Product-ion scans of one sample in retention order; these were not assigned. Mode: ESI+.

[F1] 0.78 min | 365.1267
|| Mass || Int. ||
|| 106.8971 || 74.42 ||
|| 203.0114 || 100.00 ||
|| 235.1173 || 72.09 ||
|| 241.0906 || 81.40 ||
|| 296.9729 || 97.67 ||
|| 314.1014 || 79.07 ||

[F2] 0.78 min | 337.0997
|| Mass || Int. ||
|| 111.9034 || 33.11 ||
|| 205.1582 || 25.51 ||
|| 225.9520 || 7.59 ||
|| 232.8977 || 29.66 ||
|| 239.0307 || 17.93 ||
|| 268.9062 || 7.59 ||
|| 276.0650 || 9.66 ||
|| 312.0980 || 4.83 ||
|| 337.1039 || 100.00 ||

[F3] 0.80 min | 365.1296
|| Mass || Int. ||
|| 183.0960 || 93.60 ||
|| 231.0941 || 74.48 ||
|| 233.9835 || 100.00 ||
|| 236.0339 || 25.54 ||
|| 237.2034 || 48.92 ||
|| 237.8691 || 46.80 ||
|| 237.9151 || 42.56 ||
|| 243.0975 || 70.20 ||
|| 304.2301 || 80.84 ||
|| 305.2481 || 57.44 ||
|| 318.8752 || 80.84 ||
|| 324.1355 || 89.36 ||
|| 343.8850 || 51.08 ||
|| 359.8974 || 44.68 ||

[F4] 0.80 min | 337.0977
|| Mass || Int. ||
|| 102.0556 || 100.00 ||
|| 152.8973 || 95.92 ||
|| 203.0173 || 89.79 ||
|| 248.0097 || 67.32 ||
|| 273.1364 || 65.28 ||
|| 291.0079 || 69.36 ||
|| 308.9067 || 53.06 ||

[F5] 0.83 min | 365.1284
|| Mass || Int. ||
|| 97.8553 || 15.22 ||
|| 187.0275 || 18.10 ||
|| 207.0987 || 17.29 ||
|| 233.0712 || 6.59 ||
|| 299.3412 || 14.82 ||
|| 301.7462 || 4.11 ||
|| 312.8091 || 10.70 ||
|| 322.9256 || 13.17 ||
|| 324.1500 || 14.82 ||
|| 325.1828 || 8.23 ||
|| 341.1667 || 9.88 ||
|| 358.7129 || 17.70 ||
|| 363.1749 || 10.70 ||
|| 363.2773 || 10.70 ||
|| 365.1333 || 100.00 ||

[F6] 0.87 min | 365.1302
|| Mass || Int. ||
|| 110.0772 || 100.00 ||
|| 123.0756 || 95.00 ||
|| 167.1520 || 19.99 ||
|| 183.1122 || 25.00 ||
|| 186.0624 || 83.32 ||
|| 234.0536 || 79.95 ||
|| 239.0863 || 69.96 ||
|| 253.2117 || 51.66 ||
|| 255.1124 || 50.00 ||
|| 269.0697 || 79.95 ||
|| 313.1646 || 71.64 ||
|| 322.0606 || 56.65 ||
|| 322.3357 || 15.00 ||
|| 322.7932 || 26.66 ||
|| 328.8792 || 59.99 ||
|| 330.8638 || 78.33 ||
|| 347.8940 || 79.95 ||
|| 356.4096 || 74.95 ||
|| 361.0992 || 66.65 ||
|| 361.2846 || 31.67 ||
|| 363.2279 || 55.00 ||
|| 363.3038 || 38.32 ||

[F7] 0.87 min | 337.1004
|| Mass || Int. ||
|| 91.0532 || 21.88 ||
|| 134.0383 || 19.27 ||
|| 138.0237 || 17.71 ||
|| 152.9909 || 19.79 ||
|| 169.0564 || 18.23 ||
|| 182.0472 || 15.10 ||
|| 204.8221 || 22.91 ||
|| 211.9357 || 20.84 ||
|| 213.2183 || 14.59 ||
|| 235.0107 || 14.06 ||
|| 291.1274 || 27.61 ||
|| 302.9747 || 18.75 ||
|| 305.8570 || 16.15 ||
|| 317.0546 || 22.91 ||
|| 327.8189 || 8.86 ||
|| 334.9164 || 14.06 ||
|| 335.1678 || 10.94 ||
|| 337.1028 || 100.00 ||

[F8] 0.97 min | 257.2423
|| Mass || Int. ||
|| 95.0503 || 88.43 ||
|| 105.0695 || 53.84 ||
|| 111.0818 || 100.00 ||
|| 125.0975 || 92.31 ||
|| 165.9806 || 38.47 ||
|| 167.1468 || 28.84 ||
|| 181.1621 || 82.69 ||
|| 187.1744 || 19.23 ||
|| 195.9615 || 76.94 ||
|| 212.9974 || 15.38 ||
|| 215.1962 || 82.69 ||
|| 219.2056 || 84.63 ||
|| 227.1535 || 78.88 ||
|| 229.2160 || 67.31 ||
|| 233.0680 || 76.94 ||
|| 237.2218 || 69.25 ||
|| 238.0257 || 90.37 ||
|| 238.2345 || 55.78 ||
|| 241.1155 || 44.22 ||
|| 254.9375 || 67.31 ||

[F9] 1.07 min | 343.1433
|| Mass || Int. ||
|| 76.9257 || 8.46 ||
|| 86.9266 || 49.22 ||
|| 100.0788 || 28.47 ||
|| 105.0391 || 47.68 ||
|| 106.0469 || 35.38 ||
|| 145.0634 || 32.30 ||
|| 150.8248 || 30.76 ||
|| 163.0725 || 100.00 ||
|| 181.0443 || 9.23 ||
|| 211.0037 || 7.69 ||
|| 233.0741 || 37.70 ||
|| 309.1832 || 35.38 ||
|| 327.2858 || 24.61 ||
|| 339.1660 || 20.00 ||
|| 341.2578 || 36.16 ||
|| 343.1473 || 35.38 ||

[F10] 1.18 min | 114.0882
|| Mass || Int. ||
|| 75.5407 || 43.14 ||
|| 98.0621 || 33.57 ||
|| 98.5969 || 8.22 ||
|| 114.0915 || 100.00 ||

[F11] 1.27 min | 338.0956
|| Mass || Int. ||
|| 112.9312 || 32.78 ||
|| 114.1294 || 55.74 ||
|| 186.0080 || 62.30 ||
|| 189.9895 || 100.00 ||
|| 198.1800 || 81.93 ||
|| 201.1837 || 60.63 ||
|| 205.1839 || 77.04 ||
|| 228.0963 || 52.45 ||
|| 241.0258 || 62.30 ||
|| 260.8987 || 16.39 ||
|| 277.1012 || 72.15 ||
|| 286.1291 || 72.15 ||
|| 294.1058 || 55.74 ||
|| 295.1819 || 72.15 ||
|| 296.1265 || 57.37 ||
|| 300.8788 || 60.63 ||
|| 313.3723 || 63.93 ||
|| 322.8395 || 85.26 ||
|| 331.2149 || 67.19 ||
|| 336.2252 || 42.63 ||

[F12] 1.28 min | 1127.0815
|| Mass || Int. ||
|| 188.0729 || 48.49 ||
|| 205.0969 || 100.00 ||
|| 206.1006 || 39.40 ||
|| 591.4847 || 15.15 ||
|| 664.8990 || 41.41 ||
|| 708.4591 || 20.20 ||
|| 722.9258 || 53.52 ||
|| 726.2637 || 9.09 ||
|| 769.9734 || 37.38 ||
|| 829.2556 || 28.27 ||
|| 836.7635 || 13.13 ||
|| 840.5620 || 43.43 ||
|| 842.8775 || 32.32 ||
|| 877.6743 || 37.38 ||
|| 903.9780 || 52.54 ||
|| 910.8608 || 32.32 ||
|| 921.6992 || 32.32 ||
|| 921.9913 || 31.32 ||
|| 922.0341 || 22.22 ||
|| 922.1041 || 44.43 ||
|| 923.0049 || 72.71 ||
|| 927.1516 || 10.10 ||
|| 928.2549 || 27.27 ||
|| 944.0209 || 19.19 ||
|| 952.8167 || 17.18 ||
|| 955.2634 || 25.24 ||
|| 980.1652 || 37.38 ||
|| 995.6984 || 22.22 ||
|| 1011.9424 || 26.27 ||
|| 1043.4550 || 5.05 ||
|| 1053.2955 || 32.32 ||
|| 1070.0399 || 30.30 ||
|| 1083.8477 || 25.24 ||

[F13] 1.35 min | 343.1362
|| Mass || Int. ||
|| 105.0368 || 21.12 ||
|| 163.0766 || 100.00 ||
|| 164.0861 || 11.55 ||
|| 164.1167 || 4.78 ||
|| 180.9212 || 3.98 ||
|| 184.0994 || 23.51 ||
|| 193.0471 || 15.54 ||
|| 194.9572 || 6.37 ||
|| 209.0798 || 15.14 ||
|| 229.1589 || 21.51 ||
|| 273.0610 || 23.51 ||
|| 279.0198 || 20.32 ||
|| 304.9910 || 13.55 ||
|| 307.0522 || 17.93 ||
|| 315.1368 || 13.15 ||
|| 328.0894 || 18.73 ||
|| 337.1312 || 17.53 ||
|| 341.2704 || 19.52 ||

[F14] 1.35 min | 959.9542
|| Mass || Int. ||
|| 266.2986 || 15.28 ||
|| 365.1424 || 19.75 ||
|| 366.9741 || 7.01 ||
|| 478.9840 || 21.66 ||
|| 499.5602 || 33.76 ||
|| 664.9459 || 31.84 ||
|| 693.9714 || 20.39 ||
|| 738.9456 || 23.57 ||
|| 748.4332 || 28.66 ||
|| 773.9723 || 23.57 ||
|| 808.0835 || 22.92 ||
|| 850.4417 || 32.50 ||
|| 922.0264 || 18.47 ||
|| 943.9851 || 17.20 ||
|| 956.9260 || 3.82 ||
|| 957.9976 || 57.32 ||
|| 959.9666 || 100.00 ||

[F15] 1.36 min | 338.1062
|| Mass || Int. ||
|| 141.1279 || 66.65 ||
|| 226.1618 || 18.75 ||
|| 263.8941 || 68.77 ||
|| 287.0964 || 95.82 ||
|| 318.1685 || 83.32 ||
|| 336.2218 || 58.34 ||
|| 338.1110 || 100.00 ||

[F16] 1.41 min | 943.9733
|| Mass || Int. ||
|| 183.8725 || 59.98 ||
|| 274.2758 || 56.64 ||
|| 462.7197 || 46.66 ||
|| 494.8822 || 58.29 ||
|| 520.6596 || 9.99 ||
|| 523.9711 || 74.96 ||
|| 555.4610 || 63.32 ||
|| 601.5083 || 33.31 ||
|| 622.9448 || 69.97 ||
|| 656.0197 || 100.00 ||
|| 661.9311 || 53.30 ||
|| 696.6109 || 29.99 ||
|| 723.0332 || 58.29 ||
|| 729.9997 || 69.97 ||
|| 896.2395 || 46.66 ||
|| 923.5798 || 73.31 ||
|| 940.1055 || 66.62 ||

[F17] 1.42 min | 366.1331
|| Mass || Int. ||
|| 100.0270 || 66.65 ||
|| 147.1154 || 66.65 ||
|| 161.1267 || 57.39 ||
|| 180.2097 || 72.18 ||
|| 188.0796 || 100.00 ||
|| 198.2277 || 72.18 ||
|| 232.1119 || 81.44 ||
|| 235.0931 || 40.72 ||
|| 243.8523 || 62.96 ||
|| 251.1699 || 79.61 ||
|| 252.2119 || 38.87 ||
|| 254.1310 || 33.33 ||
|| 255.1092 || 61.09 ||
|| 287.8218 || 51.83 ||
|| 297.1173 || 92.52 ||
|| 297.7180 || 11.11 ||
|| 303.0856 || 24.07 ||
|| 323.2368 || 85.13 ||
|| 324.3219 || 68.48 ||
|| 325.2150 || 74.04 ||
|| 326.0339 || 44.44 ||
|| 346.1180 || 98.13 ||
|| 364.2414 || 44.44 ||

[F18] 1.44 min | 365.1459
|| Mass || Int. ||
|| 128.9151 || 64.14 ||
|| 175.1294 || 47.16 ||
|| 184.8915 || 84.93 ||
|| 188.0714 || 67.91 ||
|| 191.9508 || 100.00 ||
|| 198.8700 || 62.28 ||
|| 204.0680 || 77.39 ||
|| 244.8947 || 35.86 ||
|| 283.1508 || 75.49 ||
|| 292.0888 || 67.91 ||
|| 321.7607 || 62.28 ||
|| 341.1888 || 56.60 ||
|| 341.2954 || 35.86 ||
|| 349.0570 || 18.87 ||
|| 359.2560 || 50.93 ||
|| 363.2622 || 66.04 ||

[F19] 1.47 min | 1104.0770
|| Mass || Int. ||
|| 101.0608 || 24.39 ||
|| 183.0978 || 100.00 ||
|| 184.1017 || 25.61 ||
|| 261.1496 || 31.71 ||
|| 365.1384 || 25.00 ||
|| 460.8720 || 20.73 ||
|| 530.2909 || 25.61 ||
|| 551.8222 || 18.90 ||
|| 599.0360 || 8.54 ||
|| 648.1571 || 10.97 ||
|| 657.5704 || 12.81 ||
|| 658.8571 || 9.75 ||
|| 674.8413 || 37.21 ||
|| 747.7796 || 17.69 ||
|| 886.6246 || 23.78 ||
|| 903.3082 || 21.34 ||
|| 918.3672 || 17.69 ||
|| 923.0416 || 11.58 ||
|| 930.7129 || 18.30 ||
|| 942.6826 || 17.69 ||
|| 943.9971 || 37.21 ||
|| 949.6865 || 18.90 ||
|| 968.5603 || 12.81 ||
|| 984.6136 || 21.95 ||
|| 1007.1052 || 10.97 ||
|| 1025.9583 || 29.27 ||
|| 1031.0647 || 17.69 ||
|| 1081.9553 || 13.42 ||
|| 1083.7172 || 12.81 ||
|| 1090.8970 || 21.34 ||

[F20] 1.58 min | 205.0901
|| Mass || Int. ||
|| 74.9399 || 8.51 ||
|| 92.8990 || 8.12 ||
|| 98.9668 || 9.86 ||
|| 117.0567 || 7.93 ||
|| 118.0676 || 33.84 ||
|| 119.0679 || 11.41 ||
|| 122.9431 || 12.38 ||
|| 124.0845 || 8.12 ||
|| 128.0645 || 6.00 ||
|| 132.0754 || 10.44 ||
|| 142.0621 || 12.57 ||
|| 143.0709 || 8.12 ||
|| 144.0702 || 13.54 ||
|| 144.0894 || 10.06 ||
|| 145.0849 || 7.74 ||
|| 146.0594 || 9.28 ||
|| 147.0574 || 7.74 ||
|| 157.9941 || 7.35 ||
|| 160.0724 || 7.93 ||
|| 170.0651 || 10.06 ||
|| 171.0632 || 10.06 ||
|| 184.9726 || 5.61 ||
|| 186.0922 || 9.09 ||
|| 188.0705 || 100.00 ||
|| 189.0716 || 17.02 ||
|| 189.8689 || 3.09 ||
|| 190.0445 || 7.74 ||
|| 190.0774 || 6.57 ||
|| 191.0839 || 8.51 ||

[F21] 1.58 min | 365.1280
|| Mass || Int. ||
|| 152.0445 || 6.59 ||
|| 171.1955 || 2.67 ||
|| 178.1077 || 6.41 ||
|| 185.9619 || 4.45 ||
|| 188.0768 || 8.54 ||
|| 204.0834 || 10.50 ||
|| 225.0522 || 5.34 ||
|| 232.0694 || 6.76 ||
|| 250.7253 || 8.01 ||
|| 267.2737 || 5.51 ||
|| 284.2536 || 3.74 ||
|| 295.0829 || 4.09 ||
|| 303.1860 || 2.31 ||
|| 307.2578 || 6.41 ||
|| 323.2260 || 6.76 ||
|| 325.0966 || 5.87 ||
|| 329.6629 || 4.09 ||
|| 335.0657 || 8.18 ||
|| 343.2357 || 9.25 ||
|| 345.0450 || 5.51 ||
|| 351.6870 || 6.23 ||
|| 359.1049 || 4.27 ||
|| 362.3105 || 2.31 ||
|| 365.1332 || 100.00 ||

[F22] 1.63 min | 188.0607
|| Mass || Int. ||
|| 117.0545 || 46.44 ||
|| 118.0659 || 50.00 ||
|| 119.0766 || 36.60 ||
|| 130.0656 || 42.85 ||
|| 141.9850 || 16.97 ||
|| 142.0894 || 26.78 ||
|| 144.0319 || 15.17 ||
|| 146.0638 || 100.00 ||
|| 146.1464 || 5.36 ||
|| 152.9538 || 41.06 ||
|| 155.0236 || 38.40 ||
|| 186.2252 || 37.50 ||

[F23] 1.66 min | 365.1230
|| Mass || Int. ||
|| 83.1023 || 66.68 ||
|| 97.9320 || 37.52 ||
|| 185.9320 || 100.00 ||
|| 188.0822 || 85.43 ||
|| 207.0584 || 70.86 ||
|| 209.8112 || 50.00 ||
|| 234.8519 || 100.00 ||
|| 248.1914 || 89.61 ||
|| 249.3090 || 43.76 ||
|| 251.1161 || 16.67 ||
|| 286.1156 || 91.70 ||
|| 296.8599 || 70.86 ||
|| 299.9128 || 35.43 ||
|| 362.2307 || 62.51 ||
|| 363.2163 || 60.42 ||
|| 363.2566 || 72.95 ||

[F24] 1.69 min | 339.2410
|| Mass || Int. ||
|| 118.8920 || 27.32 ||
|| 179.9825 || 14.36 ||
|| 195.0487 || 18.05 ||
|| 233.0770 || 22.68 ||
|| 267.2671 || 19.91 ||
|| 270.9959 || 12.96 ||
|| 279.9046 || 25.00 ||
|| 315.8860 || 18.05 ||
|| 334.8725 || 12.04 ||
|| 336.9591 || 6.48 ||
|| 337.1026 || 100.00 ||
|| 337.1966 || 18.52 ||
|| 337.6719 || 10.65 ||

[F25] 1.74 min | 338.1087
|| Mass || Int. ||
|| 95.0891 || 46.77 ||
|| 97.9419 || 31.44 ||
|| 158.1567 || 32.27 ||
|| 178.8469 || 15.33 ||
|| 212.2051 || 27.42 ||
|| 227.7959 || 6.45 ||
|| 254.8676 || 12.90 ||
|| 272.2359 || 34.67 ||
|| 283.2746 || 29.04 ||
|| 295.0555 || 31.44 ||
|| 299.9715 || 13.71 ||
|| 318.1647 || 54.84 ||
|| 320.8686 || 12.10 ||
|| 334.7051 || 27.42 ||
|| 335.8567 || 20.16 ||
|| 338.1088 || 100.00 ||

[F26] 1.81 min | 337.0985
|| Mass || Int. ||
|| 107.0825 || 54.21 ||
|| 108.8507 || 71.15 ||
|| 131.0025 || 76.24 ||
|| 154.1353 || 100.00 ||
|| 166.1166 || 16.94 ||
|| 168.0770 || 59.30 ||
|| 185.0809 || 98.30 ||
|| 198.1885 || 54.21 ||
|| 205.8860 || 42.36 ||
|| 220.1352 || 79.64 ||
|| 222.8396 || 91.52 ||
|| 241.0785 || 54.21 ||
|| 281.2483 || 57.61 ||
|| 282.1068 || 28.80 ||
|| 295.0966 || 67.76 ||
|| 295.1684 || 81.33 ||
|| 298.3502 || 23.73 ||
|| 301.2830 || 98.30 ||
|| 306.1390 || 54.21 ||
|| 316.0029 || 71.15 ||
|| 321.3180 || 54.21 ||
|| 335.1350 || 81.33 ||
|| 335.1824 || 45.76 ||
|| 335.2224 || 42.36 ||

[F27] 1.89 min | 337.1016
|| Mass || Int. ||
|| 75.0622 || 13.13 ||
|| 142.0631 || 11.79 ||
|| 223.9131 || 20.87 ||
|| 223.9965 || 7.75 ||
|| 250.1202 || 11.11 ||
|| 258.1665 || 7.41 ||
|| 300.0918 || 19.19 ||
|| 323.2220 || 7.75 ||
|| 330.2083 || 12.46 ||
|| 331.2145 || 13.13 ||
|| 335.1928 || 11.45 ||
|| 337.1034 || 100.00 ||

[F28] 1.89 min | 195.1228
|| Mass || Int. ||
|| 130.9978 || 37.23 ||
|| 135.0539 || 100.00 ||
|| 177.1154 || 46.80 ||
|| 192.9831 || 47.88 ||

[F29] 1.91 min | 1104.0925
|| Mass || Int. ||
|| 181.0790 || 10.86 ||
|| 181.8083 || 8.22 ||
|| 182.0928 || 9.54 ||
|| 183.0634 || 14.15 ||
|| 183.1014 || 100.00 ||
|| 183.2216 || 9.54 ||
|| 261.1400 || 13.49 ||
|| 503.9558 || 1.97 ||
|| 559.6954 || 3.29 ||
|| 595.3394 || 5.92 ||
|| 668.8415 || 14.81 ||
|| 684.0499 || 8.22 ||
|| 686.4727 || 9.21 ||
|| 750.8032 || 10.53 ||
|| 776.9149 || 3.95 ||
|| 786.8546 || 10.53 ||
|| 829.3361 || 12.17 ||
|| 858.1667 || 5.26 ||
|| 859.0707 || 4.28 ||
|| 861.4642 || 5.92 ||
|| 923.0294 || 6.25 ||
|| 932.8149 || 6.91 ||
|| 943.9968 || 11.84 ||
|| 955.7067 || 4.28 ||
|| 994.4807 || 8.22 ||
|| 1044.8960 || 10.53 ||

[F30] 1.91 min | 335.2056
|| Mass || Int. ||
|| 124.0579 || 79.64 ||
|| 159.0868 || 77.98 ||
|| 217.0806 || 40.67 ||
|| 227.2015 || 37.28 ||
|| 269.0859 || 13.56 ||
|| 270.8846 || 74.56 ||
|| 294.8368 || 57.62 ||
|| 295.2026 || 50.83 ||
|| 310.8723 || 55.91 ||
|| 314.9211 || 47.46 ||
|| 317.1372 || 69.48 ||
|| 318.1080 || 100.00 ||
|| 318.8859 || 64.40 ||
|| 333.1594 || 59.33 ||
|| 333.2902 || 44.07 ||
|| 333.6573 || 57.62 ||

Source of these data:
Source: Homo sapiens
MS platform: maXis
Material: skin swab
Method: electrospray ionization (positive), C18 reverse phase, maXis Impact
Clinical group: healthy
Extract: ethanol-water (1:1)
Project: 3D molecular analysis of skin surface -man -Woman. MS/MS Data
